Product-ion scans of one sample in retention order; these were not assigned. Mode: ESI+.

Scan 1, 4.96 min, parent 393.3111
mz,intensity
74.0971,100
57.0706,14
303.3222,12
306.1263,10
324.1428,5
296.9376,5
50.9456,4
102.0639,4
84.9219,4

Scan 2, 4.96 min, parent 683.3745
mz,intensity
132.0552,100
134.0522,90
74.0971,82
364.1858,48
207.1419,19
185.1598,16
183.1617,13
243.1180,13
147.1856,11
354.1791,7
205.1459,7
241.1203,7
352.1852,7
249.1461,7
306.8565,7
96.0788,7
520.8073,6
333.2950,6

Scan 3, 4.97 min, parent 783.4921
mz,intensity
183.1624,100
74.0971,90
185.1598,17
147.1853,14
401.2943,9
292.2280,9
403.2911,7

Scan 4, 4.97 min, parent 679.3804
mz,intensity
132.0552,100
74.0971,65
183.1627,21
134.0522,19
241.1211,16
205.1449,14
96.0789,10
350.1859,8
352.1842,8
185.1601,5
220.8903,4
147.1861,4

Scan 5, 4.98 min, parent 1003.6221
mz,intensity
183.1624,100
74.0971,67
403.2908,38
401.2946,28
185.1596,28
147.1859,16
292.2273,8
294.2258,4

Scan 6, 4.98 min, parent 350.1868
mz,intensity
74.0971,100
132.0552,69
303.3240,16
96.0788,16
304.7300,5
141.8532,4

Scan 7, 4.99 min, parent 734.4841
mz,intensity
74.0971,100
183.1624,53
185.1594,52
147.1857,13
294.2249,4

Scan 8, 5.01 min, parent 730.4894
mz,intensity
74.0971,100
183.1624,87
185.1593,16
147.1857,13
292.2282,4

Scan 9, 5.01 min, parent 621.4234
mz,intensity
74.0971,100
183.1624,52
185.1594,13
147.1857,10

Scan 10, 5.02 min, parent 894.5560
mz,intensity
183.1624,100
74.0971,88
185.1593,31
403.2919,20
147.1857,18
401.2937,12
292.2280,5
405.2896,4
294.2246,4

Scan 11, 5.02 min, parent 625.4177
mz,intensity
74.0971,100
185.1593,37
183.1626,23
147.1855,11

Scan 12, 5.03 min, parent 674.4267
mz,intensity
74.0971,100
183.1624,85
185.1590,13
147.1858,11
219.7950,9
292.2267,6

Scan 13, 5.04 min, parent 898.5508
mz,intensity
74.0971,100
185.1591,81
183.1624,80
217.8427,33
403.2902,23
147.1858,23
405.2871,20
294.2252,11
132.0558,7
184.1664,7
303.3206,6
186.1634,6
728.5236,5
236.1397,5
292.2143,4

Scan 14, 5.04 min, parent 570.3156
mz,intensity
132.0552,100
74.0971,74
134.0522,24
96.0789,13
183.1618,12
205.1447,9
241.1208,6
243.1171,5

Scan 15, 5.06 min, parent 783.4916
mz,intensity
74.0971,100
183.1625,99
185.1594,16
147.1858,16
401.2924,11
403.2899,8
292.2288,5

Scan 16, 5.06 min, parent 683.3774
mz,intensity
132.0553,100
74.0970,92
134.0523,91
183.1624,21
243.1188,19
207.1419,16
205.1448,16
185.1594,13
352.1839,10
96.0791,9
354.1799,7
147.1850,7
296.7959,7
481.0112,7
402.1966,6

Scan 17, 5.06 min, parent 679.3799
mz,intensity
132.0552,100
74.0971,62
183.1625,20
134.0521,17
205.1446,16
241.1209,13
96.0790,10
350.1847,7
352.1842,7
243.1171,7
147.1857,6
185.1596,4

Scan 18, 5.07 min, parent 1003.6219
mz,intensity
183.1625,100
74.0971,61
403.2914,30
401.2931,23
185.1593,22
147.1855,15
224.0791,5
292.2262,4

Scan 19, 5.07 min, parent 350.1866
mz,intensity
74.0971,100
132.0552,45
217.7444,24
96.0787,13
303.3234,6

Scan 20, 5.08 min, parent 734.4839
mz,intensity
74.0971,100
183.1624,52
185.1594,48
147.1857,12

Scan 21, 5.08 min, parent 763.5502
mz,intensity
74.0971,100
392.3744,22
57.0706,10
303.3371,6
400.4715,5
97.9626,5

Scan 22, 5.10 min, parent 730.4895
mz,intensity
74.0971,100
183.1625,82
185.1594,16
147.1858,13
292.2286,4

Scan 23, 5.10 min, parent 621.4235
mz,intensity
74.0971,100
183.1624,50
185.1594,12
147.1857,9

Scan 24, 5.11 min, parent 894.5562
mz,intensity
183.1625,100
74.0971,88
185.1594,31
403.2919,23
147.1857,17
401.2939,15
217.2477,9
292.2272,6
405.2896,4

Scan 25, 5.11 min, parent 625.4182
mz,intensity
74.0971,100
185.1595,35
183.1625,22
147.1856,11

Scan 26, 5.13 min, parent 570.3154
mz,intensity
74.0971,100
132.0552,80
134.0523,22
217.2314,15
96.0789,10
205.1449,8
183.1621,8
75.1003,5
57.0705,5

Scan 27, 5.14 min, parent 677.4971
mz,intensity
74.0971,100
132.0552,38
183.1622,12
205.1444,6
57.0706,6
350.1848,6
241.1198,5
524.4496,4

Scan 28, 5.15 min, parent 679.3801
mz,intensity
132.0553,100
74.0971,61
134.0523,22
183.1625,21
205.1442,15
241.1206,12
96.0790,11
352.1854,8
350.1878,7
243.1187,6
185.1590,5

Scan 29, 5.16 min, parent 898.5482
mz,intensity
74.0971,100
183.1626,44
185.1596,42
403.2909,11
147.1858,11
405.2874,10
184.1654,5
294.2241,4
75.1004,4
221.1384,4

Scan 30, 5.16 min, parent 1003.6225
mz,intensity
183.1626,100
74.0971,54
403.2908,34
401.2942,32
185.1597,25
147.1857,14
292.2285,8
405.2851,7
294.2260,5
224.0705,4

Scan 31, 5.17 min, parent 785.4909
mz,intensity
74.0971,100
183.1624,92
185.1593,34
147.1855,14
403.2894,10
401.2915,6
292.2285,5

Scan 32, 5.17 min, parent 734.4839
mz,intensity
74.0971,100
183.1624,49
185.1593,49
147.1857,12

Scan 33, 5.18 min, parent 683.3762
mz,intensity
74.0971,100
132.0553,88
134.0524,70
207.1416,18
183.1626,16
96.0789,11
185.1595,11
205.1435,11
243.1204,10
352.1859,8
354.1815,7
180.1180,5
84.0590,5

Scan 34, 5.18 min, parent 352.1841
mz,intensity
74.0971,100
132.0551,44
134.0525,18
96.0788,16
57.0707,4

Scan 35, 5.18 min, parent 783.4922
mz,intensity
183.1623,100
74.0970,98
147.1856,19
185.1593,17
401.2920,11
403.2896,10
220.1212,8
292.2278,7
220.1473,5

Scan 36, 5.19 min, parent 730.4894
mz,intensity
74.0971,100
183.1623,85
185.1593,17
147.1856,13

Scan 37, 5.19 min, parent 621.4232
mz,intensity
74.0970,100
183.1623,51
185.1594,13
147.1856,9

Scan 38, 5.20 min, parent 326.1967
mz,intensity
171.0139,100
237.0973,40
303.1803,23
155.0191,19
153.0034,14
221.1024,12
219.0866,4

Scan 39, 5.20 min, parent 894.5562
mz,intensity
183.1624,100
74.0971,84
185.1594,32
403.2913,22
147.1857,16
401.2938,14
217.2582,10
292.2285,6
294.2244,5
405.2868,4

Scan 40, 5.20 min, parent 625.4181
mz,intensity
74.0971,100
185.1593,33
183.1625,22
147.1856,9

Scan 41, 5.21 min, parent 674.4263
mz,intensity
74.0971,100
183.1624,89
217.8798,17
185.1590,14
147.1858,12
59.0498,6

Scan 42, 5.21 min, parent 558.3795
mz,intensity
74.0971,100
57.0706,13
133.1013,11
217.8941,9

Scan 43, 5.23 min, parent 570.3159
mz,intensity
132.0552,100
74.0970,75
134.0523,28
96.0787,13
183.1626,10
205.1436,10
59.0498,5
241.1213,4

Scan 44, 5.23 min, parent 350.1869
mz,intensity
74.0970,100
132.0550,62
96.0787,14
57.0705,4

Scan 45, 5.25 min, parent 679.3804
mz,intensity
132.0552,100
74.0971,62
134.0521,21
183.1622,20
205.1441,14
241.1211,13
96.0789,8
352.1838,8
350.1875,7
185.1587,5
243.1169,5

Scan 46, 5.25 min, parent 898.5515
mz,intensity
74.0970,100
183.1623,74
185.1594,68
147.1857,19
403.2904,18
405.2875,16
303.3395,7
294.2228,6
799.8066,5
132.0550,4
401.2956,4

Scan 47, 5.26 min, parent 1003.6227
mz,intensity
183.1624,100
74.0971,68
403.2912,29
185.1592,29
401.2942,26
147.1857,14
292.2278,6
405.2880,6
224.0790,4

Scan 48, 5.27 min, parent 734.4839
mz,intensity
74.0971,100
183.1624,50
185.1594,49
147.1856,13

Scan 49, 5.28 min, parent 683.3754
mz,intensity
134.0523,100
132.0552,97
74.0970,93
183.1626,19
243.1178,19
185.1596,19
207.1410,15
96.0790,13
354.1814,12
205.1446,12
59.0499,11
147.1853,8
352.1855,7
647.2672,6
583.9061,6
302.3595,5
175.0787,5

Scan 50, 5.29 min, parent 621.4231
mz,intensity
74.0970,100
183.1623,50
185.1593,12
147.1857,9

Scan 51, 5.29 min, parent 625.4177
mz,intensity
74.0971,100
185.1593,32
183.1624,23
147.1857,8

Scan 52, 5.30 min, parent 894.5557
mz,intensity
183.1624,100
74.0971,83
185.1593,31
403.2912,25
401.2941,19
147.1858,17
292.2292,7
294.2265,6
405.2901,5
218.0608,4

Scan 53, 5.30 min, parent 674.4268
mz,intensity
74.0971,100
183.1622,83
185.1590,17
147.1858,13
292.2292,4

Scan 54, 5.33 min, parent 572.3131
mz,intensity
74.0971,100
132.0552,95
134.0522,64
96.0787,17
183.1621,10
205.1436,9
185.1593,8
147.1857,6
220.0995,5
220.1241,5
243.1182,5
241.1200,5
207.1406,5

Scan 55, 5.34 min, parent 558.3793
mz,intensity
74.0971,100
57.0706,10
133.1015,10

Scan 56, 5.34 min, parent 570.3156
mz,intensity
132.0553,100
74.0971,78
134.0523,27
96.0789,14
183.1623,12
205.1438,9
89.0603,9
241.1211,7

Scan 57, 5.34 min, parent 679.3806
mz,intensity
132.0552,100
74.0971,58
183.1623,21
134.0523,19
205.1447,17
241.1210,16
350.1863,9
352.1837,8
96.0788,7
243.1187,7
147.1856,5
185.1595,4

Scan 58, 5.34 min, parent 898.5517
mz,intensity
74.0971,100
183.1624,74
185.1595,65
405.2877,18
147.1857,15
403.2905,12
294.2256,8
303.3264,8
292.2286,5
132.0551,5

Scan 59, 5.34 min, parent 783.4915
mz,intensity
183.1625,100
74.0971,98
185.1593,19
147.1856,15
401.2944,11
292.2277,7
403.2902,6
303.3254,4

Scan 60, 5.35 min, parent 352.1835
mz,intensity
74.0971,100
132.0553,41
134.0524,24
96.0789,15

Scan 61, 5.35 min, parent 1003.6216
mz,intensity
183.1624,100
74.0971,65
403.2917,33
401.2943,29
185.1591,28
147.1858,14
294.2240,6
292.2272,6
405.2883,5

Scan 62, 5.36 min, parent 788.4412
mz,intensity
132.0553,100
74.0971,89
183.1622,37
350.1861,25
205.1444,21
352.1850,19
185.1594,18
241.1215,16
134.0521,15
147.1859,13
512.5308,7
366.0310,7
762.4384,7
69.0915,7
230.2810,6
339.9326,6
184.1667,6
95.9763,5

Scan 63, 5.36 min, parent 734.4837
mz,intensity
74.0971,100
185.1594,51
183.1624,50
147.1856,12

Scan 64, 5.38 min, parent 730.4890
mz,intensity
74.0971,100
183.1624,86
185.1593,16
147.1857,13
292.2283,5

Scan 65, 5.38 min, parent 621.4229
mz,intensity
74.0971,100
183.1624,52
185.1594,13
147.1858,9

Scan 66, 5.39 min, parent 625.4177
mz,intensity
74.0971,100
185.1595,36
183.1626,24
147.1857,9

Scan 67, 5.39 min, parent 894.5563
mz,intensity
183.1624,100
74.0971,90
185.1594,34
403.2916,24
147.1856,18
401.2937,18
292.2290,6
294.2247,6
405.2884,5

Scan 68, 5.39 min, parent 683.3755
mz,intensity
132.0552,100
134.0523,96
74.0971,90
183.1625,23
185.1599,22
243.1182,20
96.0788,15
205.1442,15
207.1414,13
354.1811,12
303.3264,9
147.1850,8
241.1196,8
352.1809,8
245.1142,8

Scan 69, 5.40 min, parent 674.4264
mz,intensity
74.0971,100
183.1624,76
185.1595,13
147.1861,11

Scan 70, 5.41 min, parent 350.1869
mz,intensity
74.0971,100
132.0553,71
96.0790,18

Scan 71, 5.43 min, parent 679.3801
mz,intensity
132.0552,100
74.0971,59
183.1624,21
134.0523,20
205.1443,17
241.1208,13
96.0789,9
350.1866,8
352.1841,7
243.1179,6
185.1593,5
147.1858,4

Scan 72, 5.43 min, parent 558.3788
mz,intensity
74.0971,100
80.9484,15
57.0707,11
133.1014,7
363.0963,6
303.3219,5

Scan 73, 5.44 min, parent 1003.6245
mz,intensity
183.1624,100
74.0971,61
403.2917,30
185.1593,27
401.2933,27
147.1857,14
218.2331,12
292.2272,7
294.2250,5

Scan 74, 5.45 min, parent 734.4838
mz,intensity
74.0971,100
183.1624,53
185.1594,51
147.1857,14

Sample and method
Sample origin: Bacillus subtilis
Sample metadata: treatment: sulfadimethoxine
Project: ChemProp2-Xenobiotic Metabolism
Tags: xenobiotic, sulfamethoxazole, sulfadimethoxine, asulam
